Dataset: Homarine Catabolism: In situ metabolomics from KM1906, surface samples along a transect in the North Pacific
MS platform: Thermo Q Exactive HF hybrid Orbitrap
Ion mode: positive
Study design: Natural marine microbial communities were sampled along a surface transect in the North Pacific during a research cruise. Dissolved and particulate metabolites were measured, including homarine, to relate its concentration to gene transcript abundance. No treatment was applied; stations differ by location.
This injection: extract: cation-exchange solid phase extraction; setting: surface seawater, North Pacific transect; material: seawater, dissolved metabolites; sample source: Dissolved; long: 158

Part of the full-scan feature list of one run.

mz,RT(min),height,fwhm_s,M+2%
183.102,12.55,1.6e4,20,-
549.169,12.56,7.9e4,9,-
571.151,12.56,6.4e4,11,-
311.057,12.56,5.3e4,9,-
265.041,12.56,3.7e4,16,-
593.133,12.56,2.3e4,10,-
227.081,12.56,2.0e4,8,-
346.066,12.56,1.5e4,8,-
176.067,12.56,1.5e4,12,-
228.997,12.58,6.5e4,16,-
333.039,12.58,3.7e4,11,-
162.998,12.58,2.3e4,16,-
171.102,12.58,1.9e4,99,-
208.049,12.58,1.8e4,13,-
527.187,12.58,1.5e4,5,-
224.014,12.59,3.3e4,17,-
329.979,12.59,2.0e4,14,-
172.024,12.61,4.3e4,13,-
544.214,12.61,3.8e4,12,-
570.147,12.61,1.5e4,7,-
202.180,12.61,1.5e4,40,-
383.010,12.61,1.5e4,7,-
174.034,12.63,1.7e4,12,-
95.019,12.63,1.6e4,24,-
140.107,12.63,1.5e4,24,-
362.970,12.63,1.5e4,15,-
136.112,12.63,1.5e4,14,-
274.931,12.64,1.7e4,18,-
572.911,12.64,1.5e4,11,-
293.031,12.66,2.8e4,11,-
175.026,12.66,2.2e4,13,-
218.990,12.66,2.1e4,8,-
232.968,12.66,1.8e4,14,-
197.008,12.66,1.5e4,6,-
258.021,12.67,3.5e4,14,-
215.988,12.67,2.8e4,12,-
273.986,12.67,2.2e4,8,-
280.003,12.67,1.9e4,11,-
194.006,12.67,1.8e4,9,-
249.185,12.67,1.7e4,11,-
127.112,12.67,1.7e4,27,-
170.154,12.67,1.5e4,9,-
190.057,12.69,4.9e4,14,-
278.969,12.69,2.6e4,11,-
71.050,12.69,1.7e4,99,-
236.039,12.70,2.4e4,14,-
315.013,12.70,1.7e4,6,-
66.035,12.70,1.7e4,40,-
179.010,12.72,1.7e4,32,-
356.280,12.72,1.6e4,60,-
202.144,12.72,1.5e4,133,-
240.918,12.78,6.6e4,70,-
479.864,12.78,3.4e4,79,-
318.896,12.78,1.7e4,12,-
140.959,12.80,6.9e4,95,-
338.870,12.80,3.2e4,66,-
475.893,12.81,3.4e4,96,-
274.894,12.81,3.0e4,74,-
279.903,12.81,2.8e4,58,-
212.055,12.81,2.7e4,13,-
316.954,12.81,2.5e4,58,-
105.070,12.81,1.8e4,52,-
329.280,12.81,1.7e4,21,-
314.147,12.81,1.6e4,45,-
319.929,12.81,1.5e4,8,-
315.920,12.83,3.9e4,71,-
143.011,12.83,1.5e4,33,-
212.033,12.84,1.5e4,6,-
301.884,12.86,1.7e4,15,-
112.095,12.86,1.5e4,31,-
556.842,12.88,2.9e4,39,-
357.880,12.88,2.5e4,38,-
124.041,12.88,2.0e4,55,-
375.887,12.88,2.0e4,63,-
212.212,12.88,1.6e4,85,-
298.909,12.88,1.5e4,11,-
280.911,12.89,1.6e4,10,-
136.062,12.89,1.6e4,46,-
130.159,12.91,7.0e4,520,-
89.060,12.91,1.6e4,74,-
219.936,12.92,1.5e4,19,-
380.859,12.94,2.5e4,27,-
438.829,12.94,2.4e4,32,-
476.891,12.94,2.2e4,48,-
383.877,12.94,1.8e4,91,-
300.885,12.96,8.3e4,68,-
314.886,12.96,2.0e4,55,-
462.147,12.96,1.7e4,27,-
364.867,12.96,1.6e4,23,-
380.899,12.96,1.5e4,6,-
203.956,12.97,6.8e4,93,-
378.862,12.97,4.2e4,47,-
360.852,12.97,2.0e4,37,-
141.074,12.97,1.5e4,46,-
275.928,12.99,3.8e4,73,-
460.855,12.99,2.4e4,28,-
296.918,12.99,2.2e4,48,-
620.781,12.99,1.7e4,37,-
318.896,13.00,1.7e4,8,-
120.972,13.02,2.5e4,27,-
458.913,13.04,2.0e4,46,-
435.951,13.04,1.7e4,15,-
423.904,13.05,1.9e4,14,-
299.943,13.05,1.8e4,61,-
212.936,13.05,1.7e4,60,-
322.867,13.05,1.7e4,55,-
234.918,13.07,8.2e4,75,-
482.837,13.07,2.6e4,69,-
362.929,13.07,2.2e4,94,-
323.910,13.07,2.1e4,22,-
157.122,13.07,1.6e4,26,-
553.871,13.07,1.5e4,28,-
478.865,13.08,8.4e4,92,-
422.869,13.08,5.3e4,88,-
397.916,13.08,4.7e4,95,-
268.893,13.08,3.7e4,90,-
358.877,13.08,2.0e4,30,-
181.011,13.10,2.1e4,4,-
72.045,13.10,1.6e4,30,-
120.056,13.12,5.0e4,12,-
137.057,13.12,2.8e4,6,-
107.061,13.12,2.0e4,28,-
219.936,13.12,1.8e4,10,-
148.112,13.12,1.8e4,23,-
150.128,13.12,1.5e4,8,-
85.051,13.13,4.3e4,15,-
97.051,13.13,2.2e4,15,-
93.045,13.13,2.0e4,159,-
70.041,13.13,1.7e4,14,-
274.910,13.15,2.9e4,56,-
106.066,13.15,1.6e4,25,-
144.081,13.16,1.9e4,42,-
574.853,13.16,1.8e4,64,-
78.956,13.18,3.9e4,74,-
404.859,13.18,1.8e4,21,-
256.165,13.18,1.5e4,4,-
234.133,13.19,2.0e4,58,-
101.079,13.19,1.7e4,25,-
382.877,13.21,6.6e4,92,-
140.107,13.21,1.5e4,38,-
300.977,13.23,1.9e4,80,-
229.199,13.23,1.5e4,12,-
130.061,13.23,1.5e4,8,-
213.160,13.24,1.5e4,76,-
307.150,13.26,1.7e4,12,-
212.033,13.26,1.6e4,17,-
136.112,13.26,1.6e4,45,-
109.065,13.27,2.2e4,39,-
129.957,13.27,2.0e4,90,-
381.880,13.27,1.8e4,39,-
191.988,13.27,1.7e4,11,-
96.958,13.29,7.3e4,95,-
166.064,13.29,2.5e4,205,-
321.914,13.29,2.3e4,36,-
480.861,13.31,2.4e4,38,-
423.904,13.31,1.8e4,58,-
188.128,13.31,1.7e4,64,-
73.040,13.31,1.5e4,37,-
398.913,13.32,2.9e4,90,-
364.867,13.32,1.8e4,14,-
340.348,13.32,1.6e4,36,-
193.002,13.32,1.5e4,19,-
660.816,13.34,1.9e4,7,-
344.892,13.35,1.9e4,85,-
129.091,13.35,1.6e4,44,-
175.054,13.35,1.6e4,11,-
124.041,13.37,1.8e4,11,-
109.076,13.38,2.2e4,37,-
452.881,13.38,1.7e4,59,-
284.295,13.38,1.5e4,49,-
547.916,13.40,1.8e4,57,-
215.164,13.40,1.8e4,49,-
318.896,13.40,1.6e4,16,-
124.041,13.45,1.9e4,26,-
227.477,13.45,1.6e4,42,-
202.933,13.46,1.9e4,83,-
288.289,13.46,1.6e4,16,-
222.964,13.48,5.4e4,20,-
200.982,13.48,5.2e4,21,-
244.947,13.48,2.0e4,21,-
353.936,13.48,1.7e4,56,-
249.185,13.48,1.5e4,28,-
360.852,13.48,1.5e4,9,-
322.910,13.49,8.4e4,93,-
468.942,13.49,1.6e4,29,-
136.950,13.51,3.1e4,93,-
395.920,13.53,4.3e4,88,-
218.009,13.54,2.4e4,19,-
195.122,13.54,1.7e4,50,-
106.972,13.56,2.4e4,69,-
356.280,13.56,2.2e4,24,-
139.075,13.56,1.5e4,48,-
127.112,13.56,1.5e4,33,-
304.899,13.57,4.0e4,89,-
502.881,13.57,2.1e4,78,-
159.065,13.57,1.9e4,25,-
518.902,13.57,1.8e4,84,-
278.995,13.57,1.8e4,76,-
477.869,13.59,1.8e4,96,-
164.981,13.60,1.6e4,20,-
469.938,13.64,5.9e4,95,-
315.301,13.64,1.6e4,27,-
399.891,13.65,6.2e4,93,-
473.897,13.65,2.3e4,101,-
582.839,13.65,2.2e4,88,-
596.878,13.65,1.9e4,76,-
381.880,13.65,1.7e4,39,-
553.870,13.65,1.6e4,24,-
116.082,13.67,1.7e4,36,-
404.859,13.67,1.6e4,36,-
117.103,13.67,1.6e4,67,-
458.913,13.67,1.6e4,26,-
457.880,13.68,3.2e4,80,-
186.953,13.70,1.7e4,38,-
220.925,13.73,6.3e4,57,-
416.861,13.73,1.9e4,94,-
93.070,13.73,1.6e4,52,-
122.007,13.75,3.5e4,95,-
186.944,13.76,2.5e4,78,-
384.403,13.76,1.9e4,59,-
168.123,13.76,1.6e4,19,-
252.144,13.76,1.5e4,20,-
128.082,13.76,1.5e4,28,-
142.948,13.78,6.4e4,49,-
500.890,13.78,2.2e4,44,-
157.074,13.78,1.7e4,16,-
392.960,13.79,3.2e4,60,-
175.054,13.82,1.6e4,12,-
194.988,13.84,1.9e4,26,-
547.916,13.84,1.5e4,25,-
456.883,13.86,2.9e4,71,-
440.906,13.86,2.5e4,69,-
393.958,13.86,2.4e4,87,-
321.967,13.86,2.1e4,17,-
270.041,13.87,2.9e4,16,-
202.180,13.87,1.5e4,59,-
308.939,13.90,2.4e4,17,-
387.939,13.90,1.5e4,15,-
262.939,13.93,1.8e4,12,-
268.947,13.95,5.9e4,17,-
309.973,13.95,2.7e4,17,-
329.018,13.95,2.0e4,11,-
105.070,13.95,1.8e4,21,-
420.930,13.95,1.6e4,18,-
140.126,13.95,1.5e4,43,-
470.939,13.97,4.0e4,14,-
364.027,13.97,3.4e4,14,-
286.957,13.97,2.7e4,20,-
542.915,13.98,2.2e4,17,-
276.921,13.98,1.8e4,42,-
642.873,13.98,1.7e4,10,-
524.904,14.00,2.9e4,18,-
318.939,14.01,3.9e4,47,-
602.881,14.01,2.5e4,15,-
113.060,14.01,2.1e4,64,-
578.868,14.01,1.8e4,81,-
313.983,14.03,3.8e4,22,-
244.933,14.03,2.1e4,82,-
390.964,14.04,3.0e4,94,-
435.951,14.04,2.1e4,64,-
229.199,14.04,1.7e4,67,-
380.895,14.04,1.7e4,34,-
97.040,14.06,7.7e4,33,-
85.051,14.06,6.1e4,9,-
96.056,14.06,6.0e4,14,-
120.056,14.06,4.7e4,10,-
137.057,14.06,4.6e4,7,-
123.055,14.06,4.2e4,17,-
69.045,14.06,3.7e4,11,-
159.022,14.06,3.1e4,10,-
86.097,14.06,3.0e4,12,-
113.046,14.06,2.7e4,10,-
170.154,14.06,2.1e4,130,-
144.081,14.06,2.0e4,42,-
70.041,14.06,2.0e4,9,-
124.041,14.06,2.0e4,54,-
315.301,14.06,1.9e4,19,-
246.099,14.06,1.7e4,87,-
172.097,14.06,1.7e4,128,-
136.112,14.06,1.6e4,36,-
506.852,14.06,1.5e4,37,-
215.164,14.06,1.5e4,16,-
96.045,14.08,6.4e4,28,-
97.051,14.08,2.5e4,23,-
147.080,14.08,1.6e4,45,-
169.086,14.08,1.6e4,24,-
451.928,14.08,1.6e4,64,-
117.103,14.09,1.9e4,43,-
522.872,14.11,2.4e4,9,-
242.907,14.11,2.4e4,52,-
106.066,14.11,2.0e4,10,-
136.076,14.11,2.0e4,31,-
186.185,14.11,1.8e4,140,-
468.942,14.11,1.5e4,26,-
298.902,14.12,2.0e4,54,-
357.098,14.12,1.8e4,110,-
300.977,14.12,1.6e4,7,-
140.107,14.12,1.5e4,18,-
357.973,14.12,1.5e4,20,-
164.930,14.14,3.9e4,48,-
232.985,14.14,2.4e4,11,-
127.087,14.14,2.3e4,75,-
128.107,14.14,1.9e4,156,-
227.476,14.14,1.7e4,40,-
369.135,14.14,1.7e4,25,-
480.860,14.14,1.6e4,14,-
156.949,14.15,6.1e4,10,-
134.967,14.15,6.0e4,11,-
129.077,14.15,2.2e4,235,-
130.065,14.15,1.9e4,109,-
600.850,14.15,1.7e4,76,-
128.082,14.15,1.6e4,32,-
77.039,14.17,2.9e4,102,-
249.185,14.17,1.7e4,35,-
84.045,14.17,1.7e4,8,-
142.996,14.17,1.6e4,20,-
196.941,14.20,2.0e4,10,-
73.040,14.20,1.7e4,52,-
442.860,14.22,1.7e4,8,-
360.868,14.22,1.5e4,7,-
378.905,14.23,4.8e4,15,-
520.838,14.23,2.6e4,8,-
576.833,14.23,2.4e4,8,-
270.885,14.23,1.6e4,5,-
224.979,14.25,3.3e4,8,-
184.949,14.25,2.9e4,9,-
338.885,14.25,2.2e4,9,-
276.898,14.25,1.7e4,7,-
156.077,14.25,1.6e4,88,-
498.855,14.26,5.7e4,8,-
420.877,14.26,5.6e4,9,-
239.923,14.26,5.0e4,8,-
204.913,14.26,4.9e4,10,-
300.928,14.26,3.9e4,12,-
180.894,14.26,3.8e4,9,-
342.900,14.26,2.6e4,10,-
166.916,14.26,2.0e4,10,-
75.094,14.26,1.8e4,45,-
198.944,14.26,1.8e4,14,-
396.395,14.26,1.5e4,20,-
284.870,14.28,7.1e4,8,-
240.956,14.28,5.7e4,11,-
618.804,14.28,2.6e4,6,-
306.852,14.28,2.3e4,5,-
295.973,14.28,2.2e4,13,-
205.947,14.28,2.0e4,9,-
493.899,14.28,1.9e4,8,-
209.154,14.28,1.9e4,19,-
223.945,14.28,1.7e4,7,-
318.893,14.28,1.6e4,5,-
222.912,14.28,1.5e4,8,-
354.026,14.30,2.3e4,9,-
404.819,14.30,2.0e4,8,-
354.051,14.30,1.9e4,97,-
236.985,14.30,1.8e4,25,-
278.862,14.31,4.8e4,24,-
613.849,14.31,1.7e4,7,-
72.045,14.31,1.5e4,10,-
251.991,14.33,6.2e4,236,-
166.015,14.33,6.1e4,25,-
218.975,14.33,5.4e4,29,-
158.913,14.33,3.5e4,27,-
77.039,14.33,3.4e4,21,-
303.914,14.33,2.2e4,27,-
460.815,14.33,1.8e4,11,-
227.474,14.33,1.7e4,15,-
338.924,14.34,4.3e4,24,-
405.913,14.34,2.9e4,20,-
417.847,14.34,2.9e4,7,-
497.831,14.34,2.7e4,20,-
191.128,14.34,2.4e4,73,-
261.943,14.34,2.3e4,27,-
230.175,14.34,1.6e4,69,-
240.906,14.36,7.4e4,22,-
412.891,14.36,3.4e4,20,-
502.787,14.36,2.5e4,7,-
380.885,14.36,1.9e4,19,-
139.050,14.36,1.6e4,62,-
401.870,14.36,1.5e4,7,-
281.932,14.36,1.5e4,5,-
285.964,14.37,6.7e4,24,-
292.942,14.37,4.6e4,21,-
486.859,14.37,3.7e4,18,-
450.904,14.37,2.9e4,19,-
330.954,14.37,2.1e4,18,-
335.910,14.37,2.0e4,20,-
489.917,14.37,1.8e4,12,-
295.917,14.37,1.7e4,16,-
153.127,14.37,1.6e4,75,-
366.909,14.39,3.7e4,16,-
116.082,14.39,1.6e4,54,-
198.934,14.39,1.6e4,16,-
716.846,14.40,2.5e4,12,-
251.985,14.40,2.0e4,294,-
721.802,14.40,1.9e4,12,-
565.898,14.40,1.7e4,16,-
210.196,14.40,1.7e4,147,-
256.165,14.40,1.7e4,27,-
139.979,14.40,1.6e4,15,-
215.961,14.40,1.5e4,17,-
